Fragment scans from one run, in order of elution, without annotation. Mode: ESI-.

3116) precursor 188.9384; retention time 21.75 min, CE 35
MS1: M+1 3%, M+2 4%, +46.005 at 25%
188.9384 100
56.9945 69
148.9609 43
114.9635 12
59.9838 12
162.9594 5

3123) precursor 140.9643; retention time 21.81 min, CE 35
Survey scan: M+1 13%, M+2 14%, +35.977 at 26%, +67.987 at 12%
74.9924 100
56.9943 3
140.9640 2

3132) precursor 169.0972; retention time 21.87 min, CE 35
169.0969 100
94.9917 27
150.9365 14
125.0959 11
134.9562 10
59.9856 7

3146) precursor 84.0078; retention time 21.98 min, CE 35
82.2637 100
57.4277 95

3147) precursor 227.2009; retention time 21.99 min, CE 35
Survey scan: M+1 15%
227.2008 100
182.9636 6
202.9837 6

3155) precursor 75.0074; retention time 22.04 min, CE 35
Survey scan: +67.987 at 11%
75.0074 100
72.9918 7
56.2603 2
54.7040 1

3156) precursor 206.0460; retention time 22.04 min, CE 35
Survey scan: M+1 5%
166.0532 100
79.9559 9
166.0323 3
92.8728 3
100.0061 2

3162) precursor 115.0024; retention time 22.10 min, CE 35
71.0125 100
68.9942 17
71.0487 13
115.0022 13
74.9923 13
59.0125 5

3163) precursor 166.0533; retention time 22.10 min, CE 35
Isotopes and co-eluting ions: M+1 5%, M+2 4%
166.0532 100
79.9559 33
80.9639 3

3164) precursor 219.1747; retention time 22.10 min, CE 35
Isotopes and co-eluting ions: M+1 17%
219.1747 100
219.0904 1
219.2122 1
219.2171 1
219.2708 1

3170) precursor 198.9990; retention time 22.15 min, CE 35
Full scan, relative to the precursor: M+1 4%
128.9956 100
68.9944 29
58.9925 22
154.9586 16
146.9863 14
78.9577 5
90.9701 3
156.9417 3
172.9765 2
180.9556 2

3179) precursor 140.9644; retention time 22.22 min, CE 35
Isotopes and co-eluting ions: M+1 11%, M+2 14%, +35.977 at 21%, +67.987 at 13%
74.9924 100
56.9946 3
140.9640 2
117.0397 2

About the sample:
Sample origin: Mus musculus
Acquired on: Thermo Q Exactive Orbitrap
Study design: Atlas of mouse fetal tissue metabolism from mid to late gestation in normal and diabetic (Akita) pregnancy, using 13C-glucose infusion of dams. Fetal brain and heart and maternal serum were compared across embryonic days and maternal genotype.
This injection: treatment: 13C-glucose infusion of dam for 3 hours; health: diabetic pregnancy (hyperglycemic); genotype: Akita diabetic dam; material: fetal heart; time: embryonic day 10
Title: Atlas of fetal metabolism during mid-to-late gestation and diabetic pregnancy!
